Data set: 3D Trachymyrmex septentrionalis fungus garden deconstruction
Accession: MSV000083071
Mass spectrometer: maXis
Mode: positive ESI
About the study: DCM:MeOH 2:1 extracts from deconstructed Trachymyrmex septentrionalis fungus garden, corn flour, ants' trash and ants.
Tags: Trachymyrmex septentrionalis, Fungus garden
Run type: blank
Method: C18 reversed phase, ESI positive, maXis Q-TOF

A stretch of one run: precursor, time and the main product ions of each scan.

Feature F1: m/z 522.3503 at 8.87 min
#;M/Z;Relative intensity (%)
1;520.5745;100
2;520.4680;54
3;519.2471;47
4;297.3365;46
5;296.3419;89
6;270.3178;72
7;254.2852;54
8;239.2366;50
9;180.1906;48
10;111.0483;49

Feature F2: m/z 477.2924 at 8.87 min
#;M/Z;Relative intensity (%)
1;366.1704;8
2;365.1639;17
3;356.3860;7
4;309.1013;49
5;271.0551;11
6;254.0442;14
7;253.0429;100
8;251.0426;10
9;228.2664;8
10;174.1398;7

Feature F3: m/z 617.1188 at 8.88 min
#;M/Z;Relative intensity (%)
1;617.1191;100
2;540.0005;5
3;357.0669;11
4;355.0662;4
5;302.0626;4
6;301.0624;12
7;300.0595;7
8;299.0635;10
9;225.0420;9
10;223.0652;10

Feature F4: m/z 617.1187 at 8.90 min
#;M/Z;Relative intensity (%)
1;617.1219;100
2;615.5530;8
3;558.0282;11
4;540.0054;29
5;494.0468;8
6;478.0028;17
7;415.9844;10
8;340.3919;8
9;329.9599;8
10;137.1373;9

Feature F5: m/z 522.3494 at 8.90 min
#;M/Z;Relative intensity (%)
1;520.5820;100
2;506.5717;32
3;439.8356;32
4;338.3762;30
5;284.3289;30
6;270.3169;54
7;268.3067;40
8;267.2665;42
9;184.8939;32
10;159.1155;39

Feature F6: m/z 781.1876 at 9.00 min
#;M/Z;Relative intensity (%)
1;781.1878;100
2;359.0287;6
3;357.0680;9
4;356.0699;10
5;355.0691;10
6;301.0588;6
7;300.0624;5
8;299.0627;8
9;223.0650;6
10;184.0739;12

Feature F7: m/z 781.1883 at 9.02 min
#;M/Z;Relative intensity (%)
1;781.1879;100
2;360.0287;5
3;359.0290;6
4;357.0670;11
5;356.0707;9
6;355.0688;12
7;300.0629;5
8;299.0613;9
9;223.0620;6
10;184.0737;14

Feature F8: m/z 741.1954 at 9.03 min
#;M/Z;Relative intensity (%)
1;415.0367;15
2;360.0267;16
3;359.0286;47
4;355.0697;15
5;344.9758;16
6;300.0615;24
7;299.0615;100
8;239.0947;35
9;225.0436;25
10;167.0558;62

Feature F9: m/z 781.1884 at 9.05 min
#;M/Z;Relative intensity (%)
1;781.1877;53
2;360.0335;6
3;357.0659;7
4;356.0691;8
5;355.0753;5
6;301.0560;6
7;299.0624;7
8;207.9994;18
9;185.0782;6
10;184.0733;100

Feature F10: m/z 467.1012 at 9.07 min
#;M/Z;Relative intensity (%)
1;467.1023;100
2;465.5266;3
3;465.2340;2
4;464.4305;2
5;402.2155;2
6;381.3466;2
7;362.0260;2
8;356.3855;7
9;282.3180;3
10;227.0342;2

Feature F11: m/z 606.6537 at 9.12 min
#;M/Z;Relative intensity (%)
1;606.6533;100
2;604.6752;7
3;352.3973;5
4;324.3311;4
5;323.3336;5
6;296.3279;8
7;284.3349;4
8;267.2670;8
9;137.1337;4
10;109.1067;5

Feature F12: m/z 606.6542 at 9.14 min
#;M/Z;Relative intensity (%)
1;606.6551;100
2;604.6424;4
3;590.6212;4
4;352.3871;8
5;340.3911;7
6;323.3239;3
7;296.3328;7
8;285.3380;4
9;267.2661;13
10;95.0866;3

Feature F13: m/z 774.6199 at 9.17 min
#;M/Z;Relative intensity (%)
1;771.6100;14
2;728.6080;6
3;708.6484;17
4;707.6370;60
5;706.6318;100
6;355.0649;6
7;297.0819;6
8;239.0967;10
9;223.0655;5
10;184.0747;20

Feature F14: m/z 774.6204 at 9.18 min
#;M/Z;Relative intensity (%)
1;772.6152;6
2;771.6053;8
3;708.6343;22
4;707.6358;42
5;706.6320;100
6;706.5534;6
7;359.0295;6
8;344.9743;7
9;299.0573;11
10;184.0752;6

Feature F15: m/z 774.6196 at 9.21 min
#;M/Z;Relative intensity (%)
1;772.6118;10
2;771.6118;7
3;708.6634;13
4;708.6447;12
5;707.6431;45
6;706.6324;100
7;359.0215;7
8;355.0726;7
9;223.0625;7
10;184.0721;5

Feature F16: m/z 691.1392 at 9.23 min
#;M/Z;Relative intensity (%)
1;691.1368;100
2;357.0698;6
3;356.0682;4
4;355.0674;5
5;301.0600;6
6;300.0603;4
7;299.0636;9
8;225.0512;4
9;224.0626;3
10;223.0638;7

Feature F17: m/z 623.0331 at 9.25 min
#;M/Z;Relative intensity (%)
1;623.0302;84
2;620.7053;18
3;558.0204;32
4;540.0038;100
5;477.9899;45
6;475.9923;26
7;455.9842;22
8;415.9701;15
9;413.9753;18
10;393.9714;27

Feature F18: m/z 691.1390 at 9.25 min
#;M/Z;Relative intensity (%)
1;691.1387;100
2;597.4865;7
3;575.5062;5
4;357.0684;8
5;356.0680;5
6;301.0588;8
7;286.0141;6
8;227.0419;4
9;225.0479;5
10;223.0677;6

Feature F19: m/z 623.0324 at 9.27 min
#;M/Z;Relative intensity (%)
1;623.0316;82
2;620.7029;19
3;558.0170;41
4;540.0055;100
5;477.9894;43
6;475.9948;28
7;455.9878;21
8;413.9759;18
9;393.9712;24
10;331.9552;16

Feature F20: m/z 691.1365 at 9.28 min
#;M/Z;Relative intensity (%)
1;691.1364;100
2;689.4968;19
3;597.4943;13
4;575.4974;15
5;357.0693;14
6;356.0748;13
7;355.0769;17
8;299.0632;18
9;225.0591;12
10;223.0649;16

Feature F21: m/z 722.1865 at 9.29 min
#;M/Z;Relative intensity (%)
1;722.1841;100
2;685.4331;19
3;599.5059;19
4;551.3290;18
5;357.0668;35
6;355.0671;37
7;300.0635;25
8;239.0756;25
9;238.0811;36
10;237.0809;23

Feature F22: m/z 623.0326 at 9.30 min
#;M/Z;Relative intensity (%)
1;623.0325;80
2;620.7052;19
3;558.0164;33
4;540.0056;100
5;477.9899;37
6;475.9907;22
7;455.9875;17
8;413.9757;20
9;393.9703;29
10;331.9538;18

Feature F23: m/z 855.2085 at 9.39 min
#;M/Z;Relative intensity (%)
1;855.2088;100
2;361.0262;9
3;360.0298;8
4;359.0281;10
5;357.0681;16
6;356.0699;17
7;355.0700;20
8;301.0605;8
9;299.0633;12
10;223.0643;7

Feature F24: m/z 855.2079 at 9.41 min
#;M/Z;Relative intensity (%)
1;855.2075;100
2;373.0969;7
3;361.0267;8
4;360.0290;8
5;359.0287;10
6;357.0693;17
7;356.0691;16
8;355.0698;22
9;299.0621;13
10;223.0637;7

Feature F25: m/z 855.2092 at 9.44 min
#;M/Z;Relative intensity (%)
1;855.2072;100
2;358.0699;14
3;357.0696;15
4;356.0664;18
5;355.0708;32
6;300.0677;12
7;299.0590;30
8;285.0116;17
9;283.0196;96
10;225.0435;13

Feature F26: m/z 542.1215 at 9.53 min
#;M/Z;Relative intensity (%)
1;542.1213;100
2;540.5408;2
3;539.6171;5
4;538.6222;4
5;311.2977;2
6;302.0633;3
7;301.0563;3
8;300.3367;1
9;284.2908;2
10;256.2633;2

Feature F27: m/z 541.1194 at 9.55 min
#;M/Z;Relative intensity (%)
1;541.1201;100
2;538.6177;10
3;537.6152;5
4;346.9713;1
5;302.0588;2
6;301.0590;5
7;300.0641;2
8;299.0627;2
9;168.0557;1
10;167.0573;2

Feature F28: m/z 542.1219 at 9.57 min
#;M/Z;Relative intensity (%)
1;542.1189;100
2;539.6182;19
3;538.6159;11
4;303.0595;4
5;302.0546;6
6;301.3313;9
7;301.0613;10
8;300.3246;4
9;284.3002;4
10;256.2607;3

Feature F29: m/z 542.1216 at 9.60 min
#;M/Z;Relative intensity (%)
1;542.1185;100
2;540.5458;24
3;539.6165;67
4;538.6152;36
5;312.2924;16
6;302.0537;14
7;301.3250;11
8;300.3202;26
9;283.2629;12
10;256.2574;14

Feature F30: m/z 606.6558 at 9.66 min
#;M/Z;Relative intensity (%)
1;606.6551;100
2;604.6852;4
3;590.6457;5
4;354.3726;5
5;353.3930;5
6;352.3933;6
7;323.3169;5
8;296.3282;6
9;284.3314;4
10;267.2601;6

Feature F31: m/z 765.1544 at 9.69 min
#;M/Z;Relative intensity (%)
1;765.1545;100
2;357.0638;8
3;356.0701;10
4;355.0671;13
5;301.0566;8
6;300.0589;7
7;299.0606;13
8;285.0071;5
9;225.0415;7
10;223.0630;15

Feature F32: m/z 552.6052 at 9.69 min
#;M/Z;Relative intensity (%)
1;550.6257;100
2;550.5092;8
3;549.6219;6
4;357.3898;16
5;356.3893;60
6;298.3453;11
7;297.3351;9
8;296.3287;22
9;267.2648;23
10;109.1036;6

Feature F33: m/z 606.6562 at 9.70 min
#;M/Z;Relative intensity (%)
1;606.6533;100
2;604.6664;8
3;604.6006;6
4;352.3916;5
5;327.3394;5
6;323.3386;4
7;310.3151;5
8;296.3371;5
9;267.2674;10
10;244.1467;4

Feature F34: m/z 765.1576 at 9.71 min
#;M/Z;Relative intensity (%)
1;765.1554;100
2;357.0669;15
3;356.0658;13
4;355.0720;25
5;301.0609;13
6;300.0612;15
7;299.0615;21
8;285.0101;7
9;225.0457;10
10;223.0661;24

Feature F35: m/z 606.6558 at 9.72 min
#;M/Z;Relative intensity (%)
1;606.6543;100
2;604.6605;5
3;604.6328;4
4;604.5563;3
5;591.6720;4
6;352.3886;4
7;323.3244;10
8;310.3133;5
9;296.3336;6
10;284.3324;5

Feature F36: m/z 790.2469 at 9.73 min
#;M/Z;Relative intensity (%)
1;359.0280;68
2;356.0679;34
3;355.0686;100
4;299.0606;76
5;285.0110;31
6;239.0891;23
7;238.0810;28
8;237.0797;96
9;223.0646;25
10;167.0566;20

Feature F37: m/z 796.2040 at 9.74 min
#;M/Z;Relative intensity (%)
1;796.2037;100
2;371.1049;16
3;361.0281;17
4;357.0629;29
5;356.0753;29
6;355.0693;21
7;299.0585;24
8;239.0765;15
9;238.0804;21
10;237.0788;29

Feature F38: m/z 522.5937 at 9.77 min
#;M/Z;Relative intensity (%)
1;522.5931;100
2;520.5737;6
3;370.4037;7
4;352.3626;8
5;338.3806;7
6;328.3681;14
7;284.3268;7
8;282.3115;11
9;269.3065;13
10;239.2377;12

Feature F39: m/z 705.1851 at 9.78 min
#;M/Z;Relative intensity (%)
1;705.1852;100
2;357.0658;11
3;356.0655;19
4;355.0667;19
5;301.0638;17
6;300.0689;16
7;299.0538;14
8;285.0108;18
9;227.0388;9
10;224.0628;11

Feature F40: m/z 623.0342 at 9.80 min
#;M/Z;Relative intensity (%)
1;623.0317;75
2;620.7050;32
3;558.0215;41
4;540.0081;100
5;477.9865;48
6;475.9953;21
7;455.9889;18
8;413.9749;20
9;393.9693;29
10;331.9562;17

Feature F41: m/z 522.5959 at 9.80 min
#;M/Z;Relative intensity (%)
1;522.5922;100
2;520.5770;9
3;519.5576;6
4;328.3640;11
5;298.9644;6
6;296.3330;7
7;284.3388;9
8;284.2956;7
9;268.2982;7
10;267.2715;7

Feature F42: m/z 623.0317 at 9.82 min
#;M/Z;Relative intensity (%)
1;623.0350;71
2;620.7045;32
3;558.0163;29
4;540.0065;100
5;477.9897;40
6;475.9940;21
7;455.9859;24
8;413.9753;15
9;393.9701;27
10;351.9619;15

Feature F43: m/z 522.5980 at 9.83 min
#;M/Z;Relative intensity (%)
1;522.5920;100
2;520.5778;11
3;370.3633;6
4;328.3584;5
5;312.3660;4
6;282.3110;10
7;269.2975;10
8;268.2723;5
9;267.2579;5
10;239.2399;6

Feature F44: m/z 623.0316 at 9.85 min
#;M/Z;Relative intensity (%)
1;623.0316;66
2;620.7071;43
3;558.0200;31
4;540.0056;100
5;477.9922;37
6;475.9903;28
7;455.9883;25
8;415.9759;18
9;413.9717;18
10;393.9724;22

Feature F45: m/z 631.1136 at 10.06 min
#;M/Z;Relative intensity (%)
1;631.1110;100
2;629.5452;8
3;355.0710;9
4;338.2212;5
5;319.1490;6
6;247.2490;5
7;181.0847;6
8;124.0473;6
9;121.0504;8

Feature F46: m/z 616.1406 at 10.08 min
#;M/Z;Relative intensity (%)
1;616.1392;100
2;358.0646;43
3;357.0639;64
4;356.0697;40
5;301.0610;46
6;287.0070;65
7;285.0060;37
8;241.0923;73
9;239.0932;66
10;167.0560;40

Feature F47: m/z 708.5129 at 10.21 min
#;M/Z;Relative intensity (%)
1;664.4592;24
2;663.4543;46
3;609.3986;6
4;608.3936;30
5;607.3934;77
6;552.3285;27
7;551.3291;99
8;496.2659;24
9;495.2652;100
10;439.1982;13

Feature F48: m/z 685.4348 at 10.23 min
#;M/Z;Relative intensity (%)
1;685.4339;100
2;553.3276;1

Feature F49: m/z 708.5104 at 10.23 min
#;M/Z;Relative intensity (%)
1;664.4528;19
2;663.4534;33
3;609.3940;8
4;608.3920;25
5;607.3918;67
6;552.3289;28
7;551.3273;100
8;496.2661;21
9;495.2641;74
10;439.2010;16

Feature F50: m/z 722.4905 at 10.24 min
#;M/Z;Relative intensity (%)
1;686.4441;6
2;685.4345;100
3;664.4538;10
4;663.4482;15
5;608.3925;12
6;607.3920;24
7;552.3351;21
8;551.3250;39
9;496.2663;14
10;495.2628;37

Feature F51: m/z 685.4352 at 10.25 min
#;M/Z;Relative intensity (%)
1;685.4327;100
2;282.2791;1

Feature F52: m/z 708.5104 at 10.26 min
#;M/Z;Relative intensity (%)
1;664.4551;15
2;663.4498;37
3;608.3936;33
4;607.3891;76
5;553.3363;10
6;552.3322;32
7;551.3265;100
8;496.2680;28
9;495.2635;92
10;439.1987;16

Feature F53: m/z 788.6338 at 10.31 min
#;M/Z;Relative intensity (%)
1;742.6183;3
2;740.4269;4
3;722.6697;9
4;721.6524;39
5;720.6481;100
6;461.2120;5
7;361.2745;4
8;224.0027;4
9;207.1108;4
10;124.0872;15

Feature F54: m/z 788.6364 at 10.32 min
#;M/Z;Relative intensity (%)
1;786.5838;5
2;743.6074;6
3;722.6447;21
4;721.6500;65
5;721.5889;5
6;720.7324;5
7;720.6491;100
8;437.2105;5
9;184.0736;4
10;124.0881;7

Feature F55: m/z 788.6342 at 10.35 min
#;M/Z;Relative intensity (%)
1;742.6430;3
2;739.4462;5
3;722.6641;18
4;721.6520;47
5;720.6470;100
6;614.4657;3
7;483.1835;3
8;437.1935;3
9;184.0820;3
10;124.0891;5

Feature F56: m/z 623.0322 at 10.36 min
#;M/Z;Relative intensity (%)
1;623.0309;75
2;620.7083;47
3;558.0189;35
4;540.0056;100
5;477.9875;46
6;475.9932;17
7;455.9890;20
8;393.9734;29
9;351.9574;21
10;300.3286;19

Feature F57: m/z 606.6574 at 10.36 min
#;M/Z;Relative intensity (%)
1;606.6568;100
2;419.0027;6
3;355.0734;10
4;344.9901;6
5;323.3358;12
6;299.0693;7
7;296.3322;7
8;285.0169;8
9;284.3048;8
10;239.0958;10

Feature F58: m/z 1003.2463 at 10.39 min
#;M/Z;Relative intensity (%)
1;1003.2447;100
2;430.0871;23
3;429.0855;23
4;372.1003;25
5;371.0999;34
6;359.0283;32
7;357.0694;39
8;356.0697;49
9;355.0685;83
10;299.0634;43

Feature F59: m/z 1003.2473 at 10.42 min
#;M/Z;Relative intensity (%)
1;1003.2453;100
2;430.0907;22
3;373.0865;31
4;371.0999;35
5;361.0220;25
6;359.0285;43
7;357.0664;39
8;356.0674;44
9;355.0703;83
10;299.0611;31

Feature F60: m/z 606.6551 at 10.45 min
#;M/Z;Relative intensity (%)
1;606.6545;100
2;604.6546;6
3;604.3901;5
4;352.3977;6
5;323.3252;16
6;297.3269;4
7;296.3319;8
8;284.2932;10
9;239.0979;6
10;167.0679;4

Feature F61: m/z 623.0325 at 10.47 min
#;M/Z;Relative intensity (%)
1;623.0264;86
2;620.7013;45
3;558.0134;24
4;541.0057;21
5;540.0052;100
6;455.9845;25
7;415.9664;15
8;300.3189;22
9;291.9404;19
10;204.9799;18

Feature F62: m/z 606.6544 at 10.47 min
#;M/Z;Relative intensity (%)
1;606.6534;100
2;591.6736;5
3;355.0683;9
4;352.3996;8
5;352.3555;6
6;340.3322;5
7;323.3361;6
8;299.0613;6
9;297.3297;6
10;267.2748;7

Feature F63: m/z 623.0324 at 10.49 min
#;M/Z;Relative intensity (%)
1;623.0323;78
2;620.7073;58
3;558.0173;39
4;540.0067;100
5;477.9845;46
6;475.9958;35
7;455.9869;29
8;393.9719;23
9;300.3237;24
10;289.9402;23

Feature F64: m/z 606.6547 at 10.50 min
#;M/Z;Relative intensity (%)
1;606.6542;100
2;604.6782;7
3;326.3862;7
4;323.3229;11
5;303.0155;7
6;296.3319;14
7;285.0092;9
8;284.2962;7
9;267.2692;11
10;239.0892;11

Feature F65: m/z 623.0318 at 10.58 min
#;M/Z;Relative intensity (%)
1;623.0331;100
2;620.7073;47
3;558.0190;31
4;540.0041;90
5;477.9892;21
6;475.9895;25
7;415.9664;19
8;413.9726;21
9;331.9506;24
10;300.3257;21

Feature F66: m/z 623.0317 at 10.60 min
#;M/Z;Relative intensity (%)
1;623.0300;100
2;620.7121;64
3;558.0117;31
4;540.0025;82
5;477.9945;40
6;475.9870;35
7;413.9771;35
8;393.9722;29
9;300.3266;24
10;289.9391;25

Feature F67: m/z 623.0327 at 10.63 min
#;M/Z;Relative intensity (%)
1;623.0281;64
2;620.7037;55
3;558.0117;31
4;540.0068;100
5;478.9910;18
6;477.9868;43
7;415.9720;21
8;393.9683;19
9;331.9532;15
10;300.3211;17

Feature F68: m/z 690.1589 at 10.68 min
#;M/Z;Relative intensity (%)
1;690.1602;100
2;362.0242;52
3;361.0274;97
4;360.0318;38
5;359.0277;45
6;357.0726;31
7;241.0921;39
8;240.0944;30
9;239.0939;42
10;225.0449;43

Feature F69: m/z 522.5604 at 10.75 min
#;M/Z;Relative intensity (%)
1;522.5582;100
2;520.5905;6
3;370.3663;10
4;356.3798;7
5;352.3554;9
6;328.3568;9
7;296.3256;8
8;284.3347;10
9;282.3170;10
10;267.2690;7

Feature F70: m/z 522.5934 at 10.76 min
#;M/Z;Relative intensity (%)
1;522.5858;100
2;520.5670;18
3;370.3604;11
4;352.3525;12
5;300.3261;7
6;296.3286;16
7;284.3255;7
8;282.3162;12
9;270.2824;8
10;268.2938;10

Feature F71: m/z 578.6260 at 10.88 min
#;M/Z;Relative intensity (%)
1;578.6183;100
2;576.6476;10
3;576.6151;12
4;575.5204;12
5;562.6307;7
6;442.2945;8
7;301.3290;12
8;300.3244;24
9;256.2658;9
10;155.0293;7

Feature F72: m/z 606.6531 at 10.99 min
#;M/Z;Relative intensity (%)
1;606.6489;100
2;604.6425;6
3;470.6714;5
4;468.3806;5
5;356.3853;6
6;352.4020;7
7;338.3726;5
8;324.3363;7
9;299.0601;6
10;267.2697;6

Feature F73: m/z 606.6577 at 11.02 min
#;M/Z;Relative intensity (%)
1;606.6608;100
2;604.6974;11
3;352.3943;8
4;328.3604;7
5;323.3296;13
6;299.0614;10
7;284.2985;7
8;267.2732;24
9;239.0888;7
10;167.0604;11

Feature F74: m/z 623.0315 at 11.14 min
#;M/Z;Relative intensity (%)
1;623.0342;100
2;620.7087;87
3;558.0123;35
4;540.0076;70
5;477.9926;47
6;415.9711;24
7;351.9626;24
8;331.9464;22
9;329.9504;24
10;300.3250;42

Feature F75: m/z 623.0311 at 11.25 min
#;M/Z;Relative intensity (%)
1;623.0342;100
2;620.7080;60
3;558.0166;45
4;540.0062;76
5;477.9845;60
6;475.9887;26
7;457.9757;19
8;415.9725;32
9;331.9554;24
10;300.3218;36

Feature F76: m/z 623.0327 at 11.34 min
#;M/Z;Relative intensity (%)
1;623.0307;65
2;620.6996;46
3;558.0142;19
4;540.0131;100
5;478.0038;25
6;475.9770;16
7;457.9766;17
8;455.9895;31
9;413.9809;15
10;300.3291;17

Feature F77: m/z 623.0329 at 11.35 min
#;M/Z;Relative intensity (%)
1;623.0305;88
2;621.4229;31
3;620.7015;88
4;558.0177;37
5;541.0022;33
6;540.0089;100
7;477.9835;33
8;415.9828;16
9;393.9687;35
10;331.9496;17

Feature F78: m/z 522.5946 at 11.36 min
#;M/Z;Relative intensity (%)
1;522.5915;100
2;520.5811;19
3;357.3618;6
4;296.3262;18
5;286.3014;7
6;272.2950;6
7;267.2713;6
8;258.0181;6
9;149.0544;6
10;107.0828;8

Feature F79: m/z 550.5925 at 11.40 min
#;M/Z;Relative intensity (%)
1;550.5992;100
2;357.3942;10
3;356.3849;62
4;340.3890;9
5;296.3364;28
6;296.2984;8
7;272.2976;10
8;270.3189;8
9;267.2761;23
10;256.3006;7

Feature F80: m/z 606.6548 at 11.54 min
#;M/Z;Relative intensity (%)
1;606.6519;100
2;604.6424;9
3;591.1469;4
4;590.6799;4
5;370.3740;5
6;340.4082;4
7;324.2715;4
8;323.3341;8
9;284.3242;8
10;111.1199;4

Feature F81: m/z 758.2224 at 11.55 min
#;M/Z;Relative intensity (%)
1;429.0853;18
2;415.0342;21
3;360.0269;21
4;359.0301;48
5;355.0666;22
6;300.0602;28
7;299.0624;100
8;239.0931;39
9;225.0421;20
10;167.0550;38

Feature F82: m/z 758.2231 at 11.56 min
#;M/Z;Relative intensity (%)
1;429.0884;23
2;415.0356;31
3;359.0282;48
4;355.0696;31
5;300.0640;26
6;299.0611;100
7;281.0487;19
8;239.0946;47
9;225.0445;34
10;167.0565;46

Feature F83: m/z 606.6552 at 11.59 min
#;M/Z;Relative intensity (%)
1;606.6570;100
2;604.6434;10
3;352.3868;8
4;329.3644;7
5;300.3220;7
6;296.3409;8
7;284.3297;16
8;268.2723;6
9;239.1034;6
10;159.9959;7

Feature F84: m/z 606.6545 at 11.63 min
#;M/Z;Relative intensity (%)
1;606.6557;100
2;604.6263;8
3;603.4492;6
4;599.4650;5
5;356.3908;8
6;354.3755;8
7;352.4169;7
8;328.3599;7
9;323.3271;15
10;267.2724;6

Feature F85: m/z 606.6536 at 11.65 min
#;M/Z;Relative intensity (%)
1;606.6527;100
2;604.6542;5
3;604.4366;6
4;503.3269;5
5;354.3672;5
6;328.3557;15
7;328.3211;8
8;326.3647;6
9;323.3169;6
10;284.3306;5

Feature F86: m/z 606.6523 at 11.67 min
#;M/Z;Relative intensity (%)
1;606.6522;100
2;604.6595;5
3;370.3633;4
4;354.3724;6
5;352.3910;6
6;338.3703;4
7;328.3480;4
8;324.3319;5
9;296.3333;7
10;267.2654;9

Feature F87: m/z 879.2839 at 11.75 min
#;M/Z;Relative intensity (%)
1;538.1540;4
2;461.1044;5
3;385.1109;4
4;312.1036;5
5;287.0173;4
6;241.0783;5
7;239.0744;16
8;238.0841;32
9;237.0791;100

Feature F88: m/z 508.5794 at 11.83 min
#;M/Z;Relative intensity (%)
1;508.5793;100
2;506.5663;1
3;357.3917;3
4;356.3875;22
5;340.3904;1
6;338.3743;3
7;284.3296;2
8;272.2942;1
9;257.3003;1
10;256.3032;4

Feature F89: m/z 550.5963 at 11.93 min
#;M/Z;Relative intensity (%)
1;550.5887;100
2;548.5851;8
3;357.3868;9
4;356.3900;59
5;314.3005;9
6;299.3142;7
7;296.3347;12
8;284.3210;8
9;272.2944;9
10;267.2700;20

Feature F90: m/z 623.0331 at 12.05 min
#;M/Z;Relative intensity (%)
1;623.0309;88
2;620.7062;100
3;558.0160;39
4;540.0050;99
5;477.9934;34
6;475.9908;25
7;455.9928;16
8;415.9812;29
9;413.9726;19
10;300.3306;29

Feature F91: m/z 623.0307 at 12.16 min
#;M/Z;Relative intensity (%)
1;623.0338;81
2;620.7099;14
3;558.0187;28
4;540.0078;100
5;477.9907;35
6;475.9935;20
7;455.9870;13
8;415.9784;15
9;393.9689;20
10;351.9595;12

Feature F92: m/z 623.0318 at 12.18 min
#;M/Z;Relative intensity (%)
1;623.0333;100
2;620.7065;16
3;558.0170;33
4;541.0059;13
5;540.0046;87
6;477.9854;31
7;475.9936;19
8;455.9864;13
9;413.9727;13
10;393.9694;18

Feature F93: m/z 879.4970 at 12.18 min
#;M/Z;Relative intensity (%)
1;879.5007;40
2;623.2570;4
3;461.2048;4
4;304.9979;11
5;287.9941;8
6;286.9905;100

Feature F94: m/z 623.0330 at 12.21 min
#;M/Z;Relative intensity (%)
1;623.0319;100
2;558.0135;29
3;541.0052;12
4;540.0054;98
5;477.9888;35
6;475.9914;21
7;455.9891;27
8;415.9766;15
9;413.9766;20
10;393.9703;24

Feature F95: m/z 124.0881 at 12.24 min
#;M/Z;Relative intensity (%)
1;124.0876;100
2;108.0682;3
3;107.0633;16

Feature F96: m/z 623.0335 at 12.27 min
#;M/Z;Relative intensity (%)
1;623.0348;94
2;558.0198;41
3;541.0103;14
4;540.0076;100
5;477.9890;35
6;475.9982;16
7;455.9924;17
8;415.9695;15
9;393.9678;23
10;331.9543;16

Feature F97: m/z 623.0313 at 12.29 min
#;M/Z;Relative intensity (%)
1;623.0322;100
2;558.0167;33
3;540.0058;96
4;477.9883;45
5;475.9916;18
6;455.9861;19
7;415.9727;14
8;413.9785;15
9;393.9680;33
10;331.9529;14

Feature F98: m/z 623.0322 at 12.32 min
#;M/Z;Relative intensity (%)
1;623.0316;78
2;558.0137;21
3;540.0063;100
4;477.9884;34
5;475.9929;19
6;455.9871;16
7;415.9690;14
8;413.9780;12
9;393.9703;19
10;331.9526;10

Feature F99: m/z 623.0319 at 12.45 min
#;M/Z;Relative intensity (%)
1;623.0336;80
2;558.0176;31
3;540.0072;100
4;477.9893;41
5;475.9938;25
6;455.9877;21
7;415.9731;15
8;413.9789;16
9;393.9716;25
10;331.9542;12

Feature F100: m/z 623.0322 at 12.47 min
#;M/Z;Relative intensity (%)
1;623.0322;100
2;558.0174;32
3;541.0096;13
4;540.0066;95
5;477.9890;42
6;475.9943;19
7;455.9879;18
8;415.9727;13
9;413.9775;15
10;393.9702;21

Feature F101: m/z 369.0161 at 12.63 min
#;M/Z;Relative intensity (%)
1;339.2166;59
2;329.9896;45
3;329.9627;46
4;318.9956;61
5;309.0017;40
6;273.8183;47
7;268.9437;37
8;262.9182;47
9;124.0861;100
10;100.9759;43

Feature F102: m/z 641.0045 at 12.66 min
#;M/Z;Relative intensity (%)
1;603.0209;26
2;602.0258;100
3;599.9854;10
4;582.0171;11
5;539.9962;11
6;503.9342;10
7;452.8478;10
8;416.7729;11
9;282.8836;13
10;261.0177;10

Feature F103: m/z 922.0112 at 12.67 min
#;M/Z;Relative intensity (%)
1;922.0110;100
2;843.1429;10
3;803.3215;9
4;800.3823;8
5;721.9087;7
6;705.9846;9
7;622.0242;19
8;526.8434;8
9;280.8909;7
10;266.9073;8

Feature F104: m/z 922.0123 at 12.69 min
#;M/Z;Relative intensity (%)
1;922.0110;100
2;705.9788;21
3;622.0355;26
4;527.7493;6
5;507.0542;7
6;489.8587;8
7;486.7496;8
8;311.9564;6
9;301.1475;11
10;250.9371;10

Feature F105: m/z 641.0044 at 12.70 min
#;M/Z;Relative intensity (%)
1;622.0266;27
2;603.0350;35
3;602.0204;100
4;582.0115;19
5;561.1170;6
6;536.5339;7
7;230.8751;6
8;202.8939;8
9;184.9357;6
10;120.0926;7

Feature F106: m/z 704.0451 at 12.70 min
#;M/Z;Relative intensity (%)
1;685.9735;12
2;645.0142;11
3;644.0092;100
4;631.9259;6
5;622.0272;10
6;602.0167;28
7;557.0148;6
8;518.7177;6
9;434.8060;8
10;413.3326;6

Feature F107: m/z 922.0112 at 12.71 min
#;M/Z;Relative intensity (%)
1;922.0126;100
2;748.2309;10
3;706.9733;9
4;696.6457;7
5;659.0624;8
6;622.0300;40
7;266.9130;9
8;250.9336;9
9;249.9024;7
10;191.0702;7

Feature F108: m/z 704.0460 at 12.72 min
#;M/Z;Relative intensity (%)
1;685.9598;8
2;645.0218;8
3;644.0087;100
4;622.0267;33
5;603.0399;7
6;602.0202;29
7;591.0967;7
8;477.9807;7
9;357.0192;7
10;256.0686;7

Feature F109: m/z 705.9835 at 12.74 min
#;M/Z;Relative intensity (%)
1;705.9794;55
2;646.0401;7
3;645.0076;23
4;644.0157;100
5;622.0477;9
6;602.0262;37
7;582.0067;15
8;539.9963;8
9;518.0134;7
10;212.9177;9

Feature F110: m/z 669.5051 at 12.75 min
#;M/Z;Relative intensity (%)
1;641.0124;4
2;623.0406;15
3;622.0338;100
4;602.0255;25
5;540.0031;4
6;520.3810;4
7;501.4329;4
8;477.9991;4
9;268.9247;4
10;250.9395;5

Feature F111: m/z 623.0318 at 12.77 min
#;M/Z;Relative intensity (%)
1;623.0319;96
2;558.0156;35
3;541.0078;12
4;540.0056;100
5;477.9892;40
6;475.9933;26
7;455.9869;19
8;415.9722;14
9;413.9754;14
10;393.9692;21

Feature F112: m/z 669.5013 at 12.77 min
#;M/Z;Relative intensity (%)
1;650.0003;7
2;641.4955;6
3;623.0270;23
4;622.0287;100
5;603.0268;8
6;602.0168;39
7;577.0767;6
8;540.0037;19
9;422.0345;5
10;233.0712;6

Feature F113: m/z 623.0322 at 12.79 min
#;M/Z;Relative intensity (%)
1;623.0322;88
2;558.0174;32
3;540.0058;100
4;477.9890;38
5;475.9931;24
6;455.9856;18
7;415.9720;12
8;413.9756;13
9;393.9697;21
10;331.9527;11

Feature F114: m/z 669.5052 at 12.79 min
#;M/Z;Relative intensity (%)
1;648.5148;5
2;641.0012;8
3;623.0367;17
4;622.0295;100
5;603.0330;8
6;602.0272;35
7;582.0166;11
8;540.9992;8
9;540.0191;6
10;412.1087;6

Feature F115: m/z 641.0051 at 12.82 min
#;M/Z;Relative intensity (%)
1;641.0085;9
2;622.0475;9
3;604.0112;4
4;603.0338;9
5;602.0225;100
6;601.9502;5
7;585.3637;4
8;582.0162;5
9;568.3692;4
10;456.0026;3

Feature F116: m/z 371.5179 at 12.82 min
#;M/Z;Relative intensity (%)
1;355.9505;36
2;331.9519;60
3;311.9516;82
4;291.9379;39
5;289.9419;41
6;280.9784;52
7;271.9310;41
8;265.9475;43
9;247.9310;100
10;229.9204;34

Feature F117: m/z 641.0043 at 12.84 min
#;M/Z;Relative intensity (%)
1;641.0034;9
2;622.0189;4
3;604.0338;4
4;603.0296;15
5;602.0237;100
6;601.9094;3
7;582.0164;11
8;538.0185;5
9;518.0055;4
10;191.9652;4

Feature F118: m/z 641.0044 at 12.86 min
#;M/Z;Relative intensity (%)
1;641.0074;7
2;603.0228;14
3;602.0245;100
4;582.0198;9
5;540.0065;3
6;519.9855;4
7;518.0009;4
8;476.0126;3
9;469.1761;4
10;266.9164;3
